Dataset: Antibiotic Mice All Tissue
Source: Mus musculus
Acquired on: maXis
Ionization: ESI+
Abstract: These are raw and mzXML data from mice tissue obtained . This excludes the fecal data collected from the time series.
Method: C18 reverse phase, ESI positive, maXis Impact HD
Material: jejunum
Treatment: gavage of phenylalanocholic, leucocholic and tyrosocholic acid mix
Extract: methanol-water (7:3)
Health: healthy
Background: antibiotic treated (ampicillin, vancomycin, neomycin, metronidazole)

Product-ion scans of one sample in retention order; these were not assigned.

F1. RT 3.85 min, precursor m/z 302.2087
83.063 = 10
84.047 = 11
84.082 = 23
85.083 = 7
86.098 = 10
91.055 = 8
93.047 = 15
96.080 = 5
100.077 = 5
102.055 = 5
103.059 = 5
108.057 = 4
110.072 = 100
111.075 = 13
112.086 = 5
113.072 = 6
120.083 = 22
122.074 = 4
129.103 = 12
136.075 = 5
140.072 = 5
143.122 = 7
144.068 = 7
145.102 = 5
156.079 = 14
157.079 = 7
166.060 = 4
167.095 = 4
170.066 = 4
179.087 = 5
183.114 = 5
195.092 = 6
201.130 = 5
209.104 = 5
221.104 = 6
225.101 = 4

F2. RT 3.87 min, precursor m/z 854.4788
126.023 = 33
229.165 = 7
260.207 = 15
288.137 = 7
300.122 = 8
302.124 = 9
310.151 = 8
320.267 = 8
322.187 = 13
337.254 = 16
338.262 = 10
340.163 = 9
342.162 = 12
355.264 = 14
379.212 = 7
462.273 = 37
463.269 = 27
464.273 = 9
480.281 = 100
481.287 = 22
484.267 = 7
496.277 = 8
497.267 = 7
498.294 = 24
503.792 = 7
507.290 = 8
538.267 = 8
555.294 = 19
651.342 = 12
668.388 = 17
669.375 = 13
671.363 = 8
673.331 = 7
676.372 = 10
680.384 = 7
854.472 = 9

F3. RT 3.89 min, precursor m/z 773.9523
126.024 = 4
260.198 = 1
337.256 = 3
355.269 = 2
462.271 = 18
463.274 = 6
464.272 = 2
480.282 = 100
481.285 = 29
482.281 = 9
483.285 = 2
498.293 = 18
499.297 = 5
500.293 = 2
516.303 = 9
517.309 = 3

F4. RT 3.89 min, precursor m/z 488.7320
113.068 = 7
120.082 = 100
126.021 = 17
129.107 = 9
156.078 = 9
175.120 = 13
177.103 = 25
185.166 = 8
199.183 = 9
201.129 = 9
205.105 = 11
219.117 = 10
229.154 = 9
231.113 = 7
245.092 = 8
255.147 = 16
258.120 = 10
272.166 = 8
276.138 = 22
283.263 = 9
314.158 = 7
314.189 = 8
319.186 = 11
343.210 = 20
344.222 = 8
347.178 = 11
378.178 = 8
456.221 = 9
456.331 = 9
458.229 = 11
460.295 = 17
461.268 = 29
462.287 = 14
463.243 = 9
480.265 = 10
480.287 = 10

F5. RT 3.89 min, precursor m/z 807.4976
126.027 = 17
127.023 = 6
132.115 = 4
136.079 = 10
138.059 = 5
157.099 = 8
187.150 = 5
204.101 = 9
215.111 = 5
221.132 = 6
243.113 = 4
275.176 = 12
288.200 = 14
289.194 = 6
292.156 = 5
292.203 = 100
293.157 = 5
293.204 = 13
295.161 = 4
303.217 = 4
304.150 = 6
337.249 = 10
338.257 = 8
355.220 = 7
355.269 = 10
462.266 = 14
463.271 = 8
480.282 = 38
481.286 = 13
502.801 = 5
538.280 = 4
550.805 = 6
583.352 = 4
585.300 = 5
586.310 = 6
590.347 = 5

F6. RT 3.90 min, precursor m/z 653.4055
126.024 = 7
128.027 = 4
147.094 = 2
171.114 = 4
201.124 = 2
208.072 = 2
234.261 = 2
260.203 = 2
275.159 = 5
275.209 = 100
276.210 = 21
277.226 = 5
279.104 = 3
303.209 = 2
315.153 = 3
336.160 = 2
337.250 = 7
338.249 = 3
339.259 = 3
354.171 = 3
355.256 = 6
356.269 = 3
387.236 = 2
392.209 = 2
462.268 = 21
463.247 = 2
480.199 = 2
480.279 = 39
481.286 = 15
482.290 = 8
483.282 = 2
498.289 = 9
516.315 = 3
569.301 = 2
570.235 = 2
618.341 = 2

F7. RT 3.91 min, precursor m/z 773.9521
126.023 = 4
337.254 = 2
338.257 = 1
355.265 = 3
450.268 = 1
462.270 = 24
463.276 = 7
464.270 = 2
480.282 = 100
481.284 = 33
482.282 = 8
483.287 = 1
498.292 = 23
499.296 = 7
500.298 = 2
516.303 = 7
517.307 = 3
518.308 = 1

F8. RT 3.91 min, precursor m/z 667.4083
120.084 = 2
126.025 = 14
146.092 = 2
147.120 = 2
212.105 = 2
214.156 = 2
229.160 = 2
230.120 = 3
303.136 = 2
303.216 = 100
304.219 = 16
305.220 = 3
308.210 = 3
325.257 = 3
337.255 = 5
355.266 = 3
356.278 = 3
361.118 = 2
373.216 = 4
373.280 = 2
376.228 = 2
392.745 = 2
407.176 = 2
407.714 = 2
410.708 = 3
445.224 = 3
462.269 = 22
463.291 = 4
480.284 = 39
481.291 = 12
482.289 = 5
498.285 = 11
501.288 = 2
516.314 = 3
588.314 = 3
665.323 = 2

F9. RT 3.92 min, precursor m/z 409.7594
86.091 = 8
104.058 = 5
111.088 = 8
116.063 = 6
119.050 = 7
126.022 = 42
147.114 = 8
170.027 = 5
171.072 = 5
175.118 = 28
184.089 = 6
185.097 = 6
185.129 = 5
201.126 = 6
208.057 = 11
222.095 = 5
226.176 = 5
238.091 = 5
241.196 = 7
251.150 = 8
265.186 = 6
266.150 = 5
291.126 = 5
296.236 = 6
303.216 = 100
304.217 = 24
305.229 = 7
308.221 = 5
314.148 = 5
319.266 = 5
337.254 = 6
350.193 = 6
373.182 = 7

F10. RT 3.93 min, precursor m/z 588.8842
126.020 = 23
127.022 = 5
129.131 = 4
146.163 = 100
147.083 = 4
147.168 = 9
157.131 = 4
161.128 = 2
185.125 = 4
208.067 = 3
229.151 = 3
272.131 = 3
300.121 = 3
314.139 = 3
319.246 = 3
325.253 = 4
330.707 = 4
335.182 = 3
337.247 = 6
338.267 = 2
342.200 = 3
355.273 = 5
356.258 = 3
379.208 = 3
462.270 = 11
463.239 = 3
463.273 = 4
464.268 = 3
480.275 = 31
481.274 = 17
482.277 = 4
498.287 = 4
498.361 = 3
499.271 = 3
586.335 = 2
587.328 = 4

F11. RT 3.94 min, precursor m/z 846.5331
112.112 = 6
126.018 = 7
146.165 = 94
147.163 = 23
186.085 = 5
328.239 = 7
330.206 = 6
330.261 = 10
332.226 = 5
338.243 = 5
462.259 = 11
462.300 = 22
462.344 = 7
463.237 = 6
463.289 = 9
480.295 = 100
480.385 = 6
481.297 = 31
482.297 = 7
487.332 = 6
498.248 = 6
498.312 = 32
499.306 = 6
516.326 = 13
538.312 = 6
587.877 = 6
660.437 = 9
661.261 = 6
661.358 = 12
661.416 = 6
661.464 = 28
662.502 = 12
663.383 = 8
663.497 = 11
664.354 = 9
664.440 = 6

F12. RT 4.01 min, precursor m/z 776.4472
126.023 = 5
337.253 = 3
338.257 = 1
355.263 = 3
450.269 = 1
462.270 = 22
463.273 = 7
464.277 = 2
480.279 = 100
481.282 = 30
482.283 = 9
483.277 = 2
498.290 = 22
499.294 = 7
500.294 = 3
516.301 = 7
517.308 = 3
518.307 = 1

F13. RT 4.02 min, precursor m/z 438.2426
110.073 = 2
112.116 = 2
119.051 = 7
120.085 = 3
126.025 = 1
129.104 = 1
129.140 = 4
138.094 = 1
143.088 = 1
146.170 = 1
147.046 = 100
148.051 = 8
149.054 = 1
155.075 = 1
159.080 = 1
166.057 = 2
176.112 = 2
183.152 = 2
184.075 = 2
197.114 = 1
199.104 = 1
201.093 = 1
203.118 = 7
204.105 = 71
205.107 = 10
206.110 = 1
218.119 = 2
221.129 = 4
229.159 = 2
256.122 = 1
275.178 = 11
276.181 = 3
292.204 = 17
293.202 = 4
294.215 = 2
360.236 = 1

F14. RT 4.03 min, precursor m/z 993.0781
54.908 = 7
263.146 = 5
362.218 = 6
388.301 = 3
407.240 = 4
408.183 = 4
433.239 = 8
433.272 = 4
434.207 = 4
434.253 = 3
437.249 = 6
438.150 = 3
438.194 = 3
438.243 = 100
439.244 = 27
440.210 = 4
442.189 = 3
462.278 = 7
472.321 = 3
473.303 = 4
473.347 = 4
477.278 = 14
478.276 = 4
479.253 = 7
480.280 = 37
481.286 = 13
482.281 = 4
498.297 = 17
499.306 = 5
500.277 = 4
509.228 = 3
516.317 = 11
517.299 = 5
538.283 = 5
595.316 = 4
960.049 = 3

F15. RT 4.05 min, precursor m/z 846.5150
143.115 = 4
146.160 = 84
147.164 = 9
227.108 = 5
229.128 = 7
244.121 = 4
277.120 = 4
316.186 = 4
333.189 = 14
336.182 = 4
355.260 = 7
366.178 = 6
462.259 = 17
463.255 = 4
480.270 = 100
481.278 = 26
482.288 = 14
484.260 = 4
487.196 = 5
498.278 = 21
499.285 = 6
500.283 = 4
501.764 = 4
516.307 = 7
582.353 = 5
586.840 = 6
587.752 = 5
587.792 = 5
587.819 = 5
624.159 = 4
653.278 = 6
661.334 = 4
661.459 = 22
662.414 = 4
758.400 = 5
827.478 = 4

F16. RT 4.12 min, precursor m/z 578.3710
86.098 = 14
126.022 = 27
128.017 = 10
143.109 = 17
144.116 = 9
147.115 = 8
171.114 = 12
175.153 = 8
177.104 = 10
201.122 = 15
201.156 = 9
208.061 = 9
215.139 = 10
217.159 = 9
226.152 = 13
244.161 = 27
284.196 = 17
285.207 = 15
319.244 = 13
320.243 = 8
321.152 = 8
324.182 = 11
337.248 = 43
338.257 = 11
352.155 = 8
355.257 = 13
397.283 = 8
462.225 = 9
462.262 = 29
463.256 = 21
464.264 = 14
470.327 = 11
480.274 = 100
481.275 = 14
482.277 = 9
498.292 = 8

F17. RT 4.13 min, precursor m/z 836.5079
126.005 = 7
126.022 = 7
215.141 = 6
217.130 = 6
244.093 = 5
247.111 = 5
316.209 = 6
322.219 = 5
450.276 = 7
462.265 = 26
463.273 = 11
464.256 = 6
480.274 = 100
481.278 = 39
482.282 = 15
496.228 = 8
496.271 = 8
498.283 = 33
499.292 = 7
516.281 = 6
516.312 = 7
524.319 = 4
538.277 = 5
574.840 = 5
578.306 = 4
581.417 = 5
581.821 = 7
591.272 = 6
633.371 = 4
640.441 = 64
641.440 = 20
642.388 = 7
642.426 = 8
643.391 = 7
644.395 = 5
649.399 = 4

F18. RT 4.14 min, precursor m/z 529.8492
126.021 = 31
129.100 = 13
147.113 = 14
148.009 = 12
155.116 = 8
157.107 = 10
173.126 = 11
177.058 = 9
187.088 = 10
187.141 = 11
201.119 = 21
203.132 = 8
208.063 = 16
213.162 = 18
230.148 = 9
235.141 = 9
243.135 = 9
269.164 = 13
271.157 = 10
271.181 = 12
272.201 = 62
272.703 = 29
337.252 = 23
355.256 = 25
356.265 = 12
382.206 = 9
460.251 = 19
462.260 = 40
465.277 = 9
478.255 = 29
479.268 = 21
480.216 = 10
480.283 = 100
496.270 = 23
498.287 = 9
503.262 = 11

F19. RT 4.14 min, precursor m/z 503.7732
84.078 = 9
86.097 = 24
120.085 = 9
126.024 = 29
127.021 = 8
129.103 = 21
136.075 = 100
147.112 = 9
166.084 = 9
170.065 = 9
171.107 = 14
173.129 = 7
181.108 = 7
183.112 = 10
187.139 = 12
201.123 = 11
212.101 = 8
215.144 = 13
240.140 = 9
243.132 = 11
244.125 = 9
245.159 = 8
258.102 = 11
263.136 = 8
264.157 = 8
273.160 = 8
294.175 = 12
334.162 = 8
337.184 = 14
338.244 = 8
340.169 = 7
462.263 = 15
480.274 = 12
483.271 = 8
488.271 = 7
493.289 = 9

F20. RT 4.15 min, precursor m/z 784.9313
126.026 = 20
175.121 = 8
221.126 = 11
229.156 = 12
269.167 = 12
272.202 = 19
274.162 = 8
284.162 = 8
290.141 = 9
337.252 = 14
355.253 = 7
462.271 = 33
463.252 = 15
463.287 = 10
479.231 = 10
480.279 = 100
481.281 = 31
482.277 = 9
496.268 = 8
497.286 = 9
498.289 = 33
499.299 = 12
500.295 = 8
516.296 = 18
526.815 = 8
527.263 = 10
528.832 = 9
529.306 = 12
533.261 = 9
534.311 = 8
534.342 = 13
535.346 = 9
536.332 = 11
538.272 = 30
539.279 = 10
542.274 = 9

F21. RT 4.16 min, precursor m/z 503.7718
84.080 = 8
86.094 = 18
116.072 = 14
120.080 = 10
126.018 = 21
129.101 = 31
136.074 = 100
137.132 = 9
141.101 = 11
143.118 = 12
147.116 = 12
159.112 = 12
169.093 = 9
171.114 = 13
173.106 = 9
184.089 = 8
186.088 = 10
187.106 = 9
187.141 = 17
197.125 = 9
201.117 = 13
212.098 = 16
213.085 = 20
229.121 = 10
242.146 = 9
243.177 = 8
244.106 = 9
245.159 = 11
258.139 = 8
342.128 = 18
356.260 = 9
421.736 = 8
462.263 = 9
478.271 = 8
480.278 = 11
493.282 = 10

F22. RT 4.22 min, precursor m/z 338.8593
84.080 = 13
86.097 = 22
91.050 = 18
110.074 = 48
112.087 = 10
120.083 = 35
124.086 = 16
129.102 = 100
130.065 = 8
130.086 = 14
130.106 = 7
136.077 = 33
159.063 = 8
166.048 = 12
170.057 = 12
170.090 = 39
172.065 = 8
180.083 = 8
183.151 = 12
187.144 = 13
194.091 = 9
195.081 = 10
197.133 = 9
212.147 = 8
215.140 = 22
216.099 = 9
223.152 = 8
226.158 = 7
230.163 = 7
243.180 = 8
253.171 = 10
274.183 = 8
279.099 = 7
281.123 = 13
299.132 = 10
305.166 = 8

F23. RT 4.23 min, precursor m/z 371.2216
84.081 = 34
86.096 = 15
88.039 = 21
110.071 = 76
112.085 = 23
120.079 = 34
129.101 = 100
130.085 = 17
130.104 = 18
136.078 = 23
141.099 = 25
143.117 = 19
147.110 = 29
155.082 = 15
157.108 = 22
158.095 = 14
159.088 = 31
169.094 = 36
170.057 = 15
171.112 = 15
173.129 = 14
175.119 = 64
181.108 = 13
183.113 = 17
185.058 = 13
185.133 = 15
186.119 = 13
187.143 = 39
195.083 = 16
197.118 = 13
201.120 = 21
215.136 = 14
226.156 = 14
237.135 = 14
260.188 = 16
270.180 = 18

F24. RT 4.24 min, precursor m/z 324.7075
84.082 = 26
86.097 = 34
98.024 = 14
102.054 = 10
103.055 = 14
110.071 = 80
112.081 = 16
120.081 = 94
121.083 = 14
129.101 = 100
130.066 = 22
130.087 = 46
136.081 = 22
138.065 = 12
147.111 = 29
148.120 = 10
157.114 = 19
159.088 = 15
173.131 = 10
175.119 = 14
186.126 = 22
187.110 = 20
191.121 = 25
197.166 = 12
199.177 = 19
200.112 = 13
201.120 = 11
204.132 = 91
205.139 = 21
227.131 = 14
235.122 = 18
237.130 = 22
240.121 = 13
242.201 = 11
275.171 = 36
290.165 = 11

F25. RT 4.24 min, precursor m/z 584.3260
86.097 = 9
126.024 = 10
129.101 = 7
136.079 = 10
147.116 = 8
161.134 = 8
173.127 = 11
183.119 = 6
183.149 = 100
184.155 = 8
185.130 = 9
185.166 = 12
197.128 = 8
211.145 = 68
212.147 = 12
215.137 = 6
217.083 = 7
225.163 = 6
228.135 = 8
296.162 = 6
298.177 = 6
308.195 = 6
335.230 = 11
337.258 = 7
353.237 = 8
355.261 = 8
424.218 = 9
430.730 = 10
460.253 = 13
462.267 = 10
478.261 = 18
479.255 = 35
479.764 = 23
480.282 = 18
496.275 = 13
584.319 = 11

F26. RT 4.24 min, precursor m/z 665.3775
116.072 = 12
126.022 = 31
129.102 = 11
173.129 = 20
177.055 = 16
201.125 = 51
202.121 = 17
209.081 = 18
215.137 = 28
219.133 = 47
229.116 = 100
230.123 = 34
265.148 = 11
316.195 = 12
318.135 = 11
330.170 = 14
337.240 = 13
385.190 = 14
387.191 = 11
406.184 = 11
409.245 = 13
458.263 = 14
462.273 = 25
463.271 = 13
468.243 = 12
478.262 = 22
479.263 = 11
480.276 = 22
486.256 = 29
487.265 = 15
496.272 = 35
498.289 = 14
506.332 = 11
570.310 = 11
603.319 = 18
663.373 = 44

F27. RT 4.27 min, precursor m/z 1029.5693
126.021 = 2
353.248 = 1
460.253 = 3
462.266 = 13
463.267 = 3
464.266 = 1
478.259 = 13
479.263 = 4
480.278 = 19
481.281 = 6
482.274 = 2
496.272 = 100
497.275 = 29
498.280 = 15
499.287 = 3
500.280 = 2
514.283 = 4
515.282 = 1
516.296 = 2
517.299 = 2
992.537 = 1
1011.556 = 3
1012.556 = 1
1029.571 = 1

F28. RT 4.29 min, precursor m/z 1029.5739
337.253 = 6
338.255 = 2
460.252 = 1
462.265 = 100
463.268 = 26
464.267 = 5
478.263 = 4
480.275 = 96
481.279 = 23
482.279 = 5
496.270 = 7
497.269 = 2
498.286 = 99
499.289 = 22
500.290 = 5
514.282 = 2
516.297 = 50
517.300 = 12
518.299 = 3
1013.577 = 3
1014.580 = 1
1029.566 = 1

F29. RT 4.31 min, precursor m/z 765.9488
126.025 = 5
229.154 = 3
285.175 = 2
337.252 = 16
338.258 = 3
462.266 = 100
463.270 = 30
464.185 = 2
464.276 = 21
465.276 = 7
468.242 = 2
478.259 = 3
480.276 = 65
481.282 = 23
482.280 = 9
483.248 = 2
485.282 = 2
493.290 = 2
498.287 = 59
499.240 = 3
499.294 = 18
500.289 = 8
500.351 = 2
501.286 = 3
501.378 = 2
502.230 = 2
502.293 = 3
504.305 = 3
514.808 = 2
516.299 = 45
517.300 = 17
518.298 = 10
519.294 = 2
573.244 = 2
609.326 = 2
636.342 = 2

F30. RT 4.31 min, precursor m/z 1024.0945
299.185 = 5
462.223 = 9
462.276 = 53
463.273 = 17
464.268 = 8
478.258 = 4
480.279 = 78
481.278 = 27
482.280 = 7
494.280 = 7
496.207 = 5
496.279 = 11
498.232 = 15
498.293 = 100
499.292 = 30
500.274 = 9
501.302 = 9
505.287 = 7
505.339 = 5
512.355 = 5
516.300 = 94
517.303 = 30
518.289 = 6
518.310 = 8
523.261 = 5
650.185 = 5
766.938 = 5
1010.522 = 5
1013.582 = 11
1014.537 = 5
1015.596 = 25
1016.589 = 13
1017.540 = 7
1017.599 = 13
1018.606 = 8
1021.556 = 5

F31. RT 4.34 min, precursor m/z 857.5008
127.022 = 6
337.255 = 13
355.228 = 11
364.158 = 5
434.217 = 5
462.195 = 6
462.264 = 100
463.272 = 23
464.211 = 6
480.281 = 42
482.274 = 7
498.291 = 38
499.290 = 13
501.301 = 6
516.253 = 6
516.305 = 17
517.303 = 14
598.857 = 19
599.349 = 20
599.862 = 24
600.359 = 33
600.866 = 13
601.366 = 5
627.311 = 6
648.807 = 5
679.338 = 5
687.375 = 12
689.404 = 6
772.427 = 9
854.495 = 6

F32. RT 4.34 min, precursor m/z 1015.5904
174.099 = 3
229.143 = 4
230.155 = 7
243.139 = 4
259.090 = 3
270.184 = 3
319.227 = 6
337.253 = 30
338.246 = 3
353.166 = 4
383.241 = 4
462.269 = 100
463.230 = 5
463.267 = 28
464.277 = 4
465.253 = 4
477.281 = 3
480.225 = 6
480.279 = 62
481.280 = 21
482.278 = 5
496.284 = 5
498.222 = 6
498.288 = 51
499.292 = 14
500.297 = 8
516.256 = 4
516.299 = 26
517.302 = 10
677.038 = 4
729.025 = 4
749.818 = 5
750.847 = 3
845.750 = 3
1000.023 = 4
1006.502 = 4

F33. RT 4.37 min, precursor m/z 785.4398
67.043 = 5
126.023 = 6
147.062 = 6
147.117 = 7
170.189 = 5
213.088 = 7
216.105 = 6
227.174 = 13
229.152 = 8
230.123 = 7
237.119 = 7
306.158 = 6
309.167 = 5
328.170 = 7
337.251 = 22
338.247 = 14
462.265 = 100
463.216 = 6
463.269 = 39
464.237 = 9
471.261 = 7
480.279 = 63
481.282 = 22
498.284 = 59
499.293 = 23
500.278 = 8
502.254 = 6
516.290 = 37
517.304 = 18
521.268 = 6
538.277 = 88
539.262 = 7
539.305 = 18
540.277 = 10
541.262 = 6
615.322 = 7

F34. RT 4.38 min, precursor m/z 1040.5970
388.178 = 6
462.266 = 64
463.269 = 20
480.277 = 46
481.277 = 13
482.270 = 8
483.282 = 16
498.285 = 55
499.292 = 22
500.297 = 25
501.284 = 13
516.255 = 6
516.297 = 60
517.303 = 33
518.280 = 7
518.311 = 6
520.300 = 14
521.299 = 13
522.256 = 8
524.323 = 10
530.326 = 9
532.312 = 7
533.323 = 23
534.323 = 17
538.281 = 29
539.273 = 8
634.379 = 6
1014.593 = 7
1031.451 = 6
1031.584 = 100
1032.591 = 64
1033.583 = 21
1034.593 = 15
1036.577 = 14
1036.645 = 8
1037.583 = 10

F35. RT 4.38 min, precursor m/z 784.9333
126.023 = 6
132.099 = 4
187.110 = 5
229.152 = 7
260.154 = 5
319.219 = 6
337.248 = 18
338.250 = 7
416.186 = 4
462.266 = 100
463.266 = 24
464.264 = 10
465.282 = 7
480.217 = 6
480.274 = 52
481.275 = 17
482.272 = 10
498.290 = 40
499.292 = 14
500.191 = 5
500.273 = 17
501.283 = 6
516.298 = 9
517.304 = 5
520.261 = 7
521.269 = 7
526.826 = 4
532.279 = 5
538.208 = 10
538.279 = 96
539.285 = 27
540.268 = 10
540.311 = 5
541.271 = 7
570.301 = 5
782.387 = 6

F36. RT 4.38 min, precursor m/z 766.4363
133.081 = 4
187.107 = 9
201.118 = 4
228.135 = 6
229.152 = 7
262.115 = 5
279.167 = 5
337.248 = 22
382.246 = 5
462.265 = 100
463.268 = 39
464.251 = 5
464.283 = 16
465.272 = 6
473.243 = 5
473.299 = 5
480.276 = 70
481.274 = 26
482.273 = 10
484.286 = 5
489.242 = 4
495.242 = 5
497.320 = 5
498.287 = 56
499.289 = 29
500.280 = 8
504.277 = 5
505.263 = 7
509.277 = 5
516.296 = 36
517.297 = 19
521.243 = 6
529.298 = 5
555.307 = 6
557.306 = 6
650.299 = 4

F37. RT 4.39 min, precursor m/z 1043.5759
220.071 = 5
229.151 = 6
310.089 = 5
337.264 = 6
462.225 = 13
462.265 = 55
463.241 = 5
463.272 = 8
480.277 = 42
481.272 = 12
482.292 = 5
498.282 = 66
499.294 = 19
500.296 = 5
510.331 = 5
516.294 = 37
517.299 = 13
519.290 = 6
524.254 = 8
526.231 = 5
530.294 = 14
532.310 = 22
533.261 = 8
533.334 = 15
534.324 = 6
538.277 = 17
538.302 = 18
543.339 = 5
544.277 = 6
545.232 = 5
788.922 = 6
1031.594 = 100
1032.584 = 50
1033.593 = 20
1034.590 = 8
1035.584 = 6

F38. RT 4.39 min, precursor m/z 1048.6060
105.059 = 5
208.066 = 5
227.135 = 5
240.121 = 5
244.128 = 7
337.252 = 24
371.152 = 5
462.263 = 99
463.217 = 5
463.268 = 40
464.271 = 8
480.272 = 88
481.283 = 36
482.279 = 12
498.286 = 100
499.290 = 31
500.280 = 9
516.302 = 62
517.300 = 15
530.319 = 6
532.290 = 8
533.327 = 13
538.274 = 14
539.284 = 9
543.335 = 5
546.294 = 7
550.306 = 6
554.306 = 6
556.357 = 7
557.359 = 5
643.230 = 5
874.172 = 6
1031.587 = 27
1032.605 = 26
1033.609 = 10
1034.573 = 5

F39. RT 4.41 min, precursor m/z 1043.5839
161.134 = 6
227.114 = 5
356.109 = 5
462.206 = 7
462.269 = 39
463.270 = 19
480.278 = 53
481.289 = 11
482.287 = 12
498.187 = 6
498.287 = 83
499.241 = 7
499.293 = 18
500.281 = 6
516.221 = 8
516.297 = 59
517.299 = 29
518.301 = 12
526.266 = 5
532.309 = 8
533.242 = 5
533.323 = 21
534.321 = 6
537.272 = 7
538.266 = 14
539.272 = 7
540.289 = 6
544.322 = 7
773.426 = 6
1031.599 = 100
1032.524 = 8
1032.586 = 71
1033.594 = 46
1034.622 = 16
1035.579 = 6
1035.627 = 5

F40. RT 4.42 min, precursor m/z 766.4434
143.124 = 5
147.111 = 5
166.089 = 6
200.104 = 5
209.132 = 6
229.156 = 10
256.159 = 5
337.243 = 13
355.243 = 5
401.240 = 6
408.210 = 7
453.293 = 6
457.236 = 5
462.193 = 7
462.269 = 100
463.259 = 23
464.222 = 7
464.290 = 14
465.272 = 7
466.283 = 7
477.267 = 5
480.277 = 74
481.232 = 7
481.273 = 12
482.277 = 11
485.182 = 5
498.280 = 49
499.290 = 6
500.304 = 9
501.284 = 10
502.314 = 5
516.297 = 21
517.293 = 5
539.311 = 5
616.262 = 5
616.305 = 6
